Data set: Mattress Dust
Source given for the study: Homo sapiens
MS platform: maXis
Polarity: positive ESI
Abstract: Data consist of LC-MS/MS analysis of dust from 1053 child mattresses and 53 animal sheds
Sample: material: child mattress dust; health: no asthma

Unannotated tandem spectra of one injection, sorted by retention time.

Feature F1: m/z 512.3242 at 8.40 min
133.0843 6
144.0761 4
166.0893 2
177.1113 4
333.1866 5
377.2140 3
509.3189 3
509.8166 4
510.3154 2
512.3237 100

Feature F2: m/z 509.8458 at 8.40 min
133.0853 21
144.0749 9
166.0868 16
177.1113 21
289.1604 9
333.1879 21
377.2126 18
419.2276 6
507.3269 100
508.3306 46

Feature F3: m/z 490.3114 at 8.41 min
133.0848 6
144.0753 4
177.1112 5
289.1608 3
333.1874 6
334.1887 2
377.2134 4
487.3008 5
487.8020 5
490.3106 100

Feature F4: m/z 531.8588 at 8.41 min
133.0841 100
144.0766 69
166.0880 38
175.0940 42
177.1114 42
221.1326 44
247.2055 44
291.2321 45
333.1852 61
490.3045 46

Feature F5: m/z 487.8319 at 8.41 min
133.0845 100
144.0749 78
166.0886 33
177.1102 97
289.1617 27
333.1869 77
375.1987 27
377.2119 46
419.2178 28
463.2491 31

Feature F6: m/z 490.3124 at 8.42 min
133.0844 6
144.0751 4
177.1108 4
289.1614 2
333.1872 5
375.1971 2
377.2101 3
487.3015 5
487.8063 4
490.3109 100

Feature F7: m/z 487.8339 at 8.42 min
133.0853 80
144.0759 100
177.1112 88
188.1017 28
221.1379 42
289.1624 53
333.1874 96
375.1974 22
377.2127 51
481.2641 25

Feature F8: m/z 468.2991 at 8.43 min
133.0856 5
144.0757 4
177.1106 4
289.1601 2
333.1877 4
375.2003 2
377.2124 3
465.2892 5
465.7906 6
468.2980 100

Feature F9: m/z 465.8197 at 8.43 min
133.0859 33
144.0761 19
177.1109 29
221.1372 11
233.0664 10
289.1606 10
333.1887 17
443.2804 11
463.3025 100
464.3066 40

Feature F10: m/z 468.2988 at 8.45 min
133.0840 6
166.0891 2
177.1103 4
289.1596 5
333.1865 6
377.2114 3
385.1787 2
465.2896 7
465.7873 8
468.2984 100

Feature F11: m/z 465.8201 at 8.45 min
133.0861 6
144.0757 7
177.1124 5
221.1363 3
333.1909 3
337.1584 3
375.1991 3
377.2142 6
463.3025 100
464.3062 56

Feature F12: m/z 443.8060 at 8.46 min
133.0849 100
144.0758 51
177.1113 74
233.0694 57
277.0952 62
333.1834 55
377.2114 44
419.2222 41
421.2553 61
437.2370 46

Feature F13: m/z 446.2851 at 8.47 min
133.0852 3
144.0748 3
177.1086 4
221.1336 3
233.0685 4
251.0792 3
437.2395 5
443.2773 7
443.7774 6
446.2840 100

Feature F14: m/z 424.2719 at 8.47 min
102.0684 7
177.1092 6
233.0673 7
251.0786 5
333.1859 6
421.2661 9
421.7606 16
422.2663 14
422.7667 9
424.2696 100

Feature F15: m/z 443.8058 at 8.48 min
133.0837 56
144.0755 89
177.1106 99
233.0652 57
265.1614 48
277.0935 100
289.1530 93
333.1862 53
421.2656 74

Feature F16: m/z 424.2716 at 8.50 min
133.0838 7
177.1067 5
324.3258 100
383.1810 6
421.2566 6
421.7706 6
422.2815 5
424.2711 31

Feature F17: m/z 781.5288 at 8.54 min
693.4832 4
781.5290 100

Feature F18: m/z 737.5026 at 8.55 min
133.0860 1
737.5028 100

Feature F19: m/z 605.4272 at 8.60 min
605.4274 100

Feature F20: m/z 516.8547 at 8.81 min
133.0849 58
144.0729 100
166.0913 66
177.1101 78
196.0901 44
221.1418 65

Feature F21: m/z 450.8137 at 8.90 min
369.2973 100
370.3011 33
371.3020 5

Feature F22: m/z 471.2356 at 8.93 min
142.9370 27
391.2786 4
471.2339 100

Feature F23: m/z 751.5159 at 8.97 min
751.5148 100

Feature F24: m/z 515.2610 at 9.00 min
142.9395 13
395.3125 12
396.3203 5
435.3033 5
515.2607 100

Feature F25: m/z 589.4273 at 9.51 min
411.3634 9
589.4260 100

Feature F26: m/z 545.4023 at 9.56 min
545.4025 100

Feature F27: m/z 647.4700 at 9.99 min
647.4692 100

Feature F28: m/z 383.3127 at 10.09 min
338.3777 4
368.3858 16
383.3128 100

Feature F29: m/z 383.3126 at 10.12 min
324.3636 4
338.3719 9
368.3875 13
383.3123 100

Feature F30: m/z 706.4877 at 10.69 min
124.0790 30
133.0864 100
144.0759 67
155.0973 32
166.0894 32
177.1123 44
188.1006 29
333.1868 30
377.2136 45

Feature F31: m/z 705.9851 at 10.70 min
133.0846 100
144.0779 91
166.0882 50
177.1133 59
188.1004 28
210.1147 43
331.1679 28
377.2166 31
391.1920 29
421.2396 32

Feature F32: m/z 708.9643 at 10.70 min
144.0778 7
166.0854 11
177.1134 14
333.1862 9
708.9636 100

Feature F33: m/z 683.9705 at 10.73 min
133.0854 84
144.0759 69
166.0867 100
177.1129 67
188.1042 55
221.1407 40
333.1857 36
377.2170 52

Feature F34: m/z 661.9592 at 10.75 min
133.0863 72
144.0755 100
166.0879 29
175.0978 37
177.1125 66
188.1034 75
309.1839 30
377.2140 48
551.2917 32
613.3412 31

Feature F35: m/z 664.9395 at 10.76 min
133.0836 8
144.0748 7
166.0918 6
177.1111 7
188.1047 6
664.9388 100

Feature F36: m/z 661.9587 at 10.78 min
133.0841 85
144.0732 73
166.0894 30
177.1086 61
188.1021 44
221.1371 24
333.1898 49
377.2083 40
659.4639 100

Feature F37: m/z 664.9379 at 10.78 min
133.0851 8
144.0745 19
166.0873 7
177.1075 8
188.1025 6
664.9387 100

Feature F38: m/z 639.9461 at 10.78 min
117.0903 32
133.0849 61
155.0993 34
166.0875 100
177.1089 74
188.1041 48
377.2166 49
463.2615 49
529.3652 33

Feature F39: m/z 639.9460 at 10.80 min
117.0899 33
133.0849 77
144.0749 49
177.1089 100
188.1015 38
210.1177 34
221.1361 45
333.1904 60
419.2190 36
421.2435 35

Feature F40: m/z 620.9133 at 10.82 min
133.0872 6
144.0722 12
166.0875 9
177.1134 7
377.2133 8
479.2459 5
620.9103 100

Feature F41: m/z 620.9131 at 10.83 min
133.0856 8
144.0749 8
166.0871 6
177.1142 11
188.1033 6
333.1866 7
421.2443 6
422.2412 6
620.9109 100

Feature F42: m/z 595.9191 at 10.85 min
133.0846 100
144.0758 72
166.0891 35
177.1113 89
221.1404 51
333.1874 71
377.2131 69
421.2426 47
513.3829 34
529.3746 34

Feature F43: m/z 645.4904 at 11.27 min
645.4905 100

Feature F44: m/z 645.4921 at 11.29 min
643.4592 2
645.4921 100
